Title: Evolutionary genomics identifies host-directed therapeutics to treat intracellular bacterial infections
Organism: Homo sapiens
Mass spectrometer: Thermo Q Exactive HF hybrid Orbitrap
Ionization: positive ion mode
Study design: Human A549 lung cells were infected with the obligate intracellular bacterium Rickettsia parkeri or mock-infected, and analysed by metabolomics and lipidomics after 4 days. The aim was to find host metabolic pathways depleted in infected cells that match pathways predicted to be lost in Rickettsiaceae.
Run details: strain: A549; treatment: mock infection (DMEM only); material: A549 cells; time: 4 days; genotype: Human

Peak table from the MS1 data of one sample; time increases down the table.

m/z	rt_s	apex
70.0652	62	7.4e5
94.0651	62	5.5e5
131.9297	63	2.4e6
184.1694	63	2.3e6
131.1066	63	1.2e6
174.9569	63	8.0e5
133.9268	63	6.3e5
300.8971	63	5.1e5
277.8599	63	5.1e5
176.9526	63	4.2e5
100.0757	63	3.0e6
180.1593	63	1.5e6
116.0818	63	1.4e6
131.9617	63	1.3e6
197.0784	63	1.2e6
288.1808	63	1.1e6
147.9772	63	8.6e5
118.0862	63	8.5e5
187.1327	63	7.5e5
107.0702	63	7.3e5
165.1022	63	7.3e5
97.0648	63	6.4e5
338.3414	63	6.3e5
215.1639	63	5.4e5
184.0580	63	5.4e5
158.1539	63	5.3e5
512.4154	63	5.2e5
233.9146	63	4.9e5
101.0597	63	4.8e5
169.1223	63	4.8e5
185.1149	63	3.7e5
460.2691	63	3.7e5
163.9648	63	3.7e5
235.9129	63	3.4e5
146.9474	63	2.9e5
181.1222	63	2.8e5
121.1012	63	2.6e5
211.1690	63	2.5e5
177.0690	63	2.0e6
231.1592	63	1.3e6
432.2377	63	7.7e5
88.0215	63	5.8e5
273.2534	63	5.4e5
253.1795	63	3.0e5
139.0754	63	2.5e5
264.1803	64	1.9e6
255.1588	64	6.4e5
165.0311	64	3.3e5
279.0931	64	2.2e6
272.1854	64	1.0e6
115.0753	64	9.6e5
73.0648	64	9.1e5
204.1131	64	5.6e5
111.5217	64	3.7e5
311.1849	64	3.3e5
442.3370	64	3.2e5
209.1172	64	3.1e5
102.0913	65	3.0e6
171.1490	65	2.7e6
192.1380	65	4.8e5
173.1283	65	3.1e5
255.1221	65	2.6e5
196.1590	65	2.3e5
149.1172	65	2.8e6
145.1335	65	2.7e6
202.1800	65	2.2e6
166.1437	65	6.0e5
308.2064	65	4.5e5
285.1306	65	4.4e5
227.2004	65	4.0e5
223.0939	65	3.2e5
218.1386	65	2.5e6
208.1542	65	1.6e6
384.2953	65	1.4e6
123.0804	65	8.9e5
201.1121	65	7.5e5
214.1800	65	5.4e5
266.1596	65	5.0e5
239.1639	65	3.7e5
194.0965	65	3.4e5
334.1859	65	2.8e5
123.1168	65	2.8e5
225.1483	65	2.8e5
165.0909	65	2.7e5
137.0961	65	2.6e5
600.4671	65	2.5e5
192.1315	65	2.5e5
186.1125	65	2.2e5
178.0354	66	1.0e6
200.1644	66	9.6e5
337.1246	66	3.4e5
341.8926	66	3.2e5
142.1226	66	2.8e6
238.1283	66	1.3e6
173.1647	66	1.1e6
220.1330	66	1.0e6
262.1648	66	1.0e6
369.3512	66	7.6e5
282.1910	66	4.1e5
247.1541	66	3.6e5
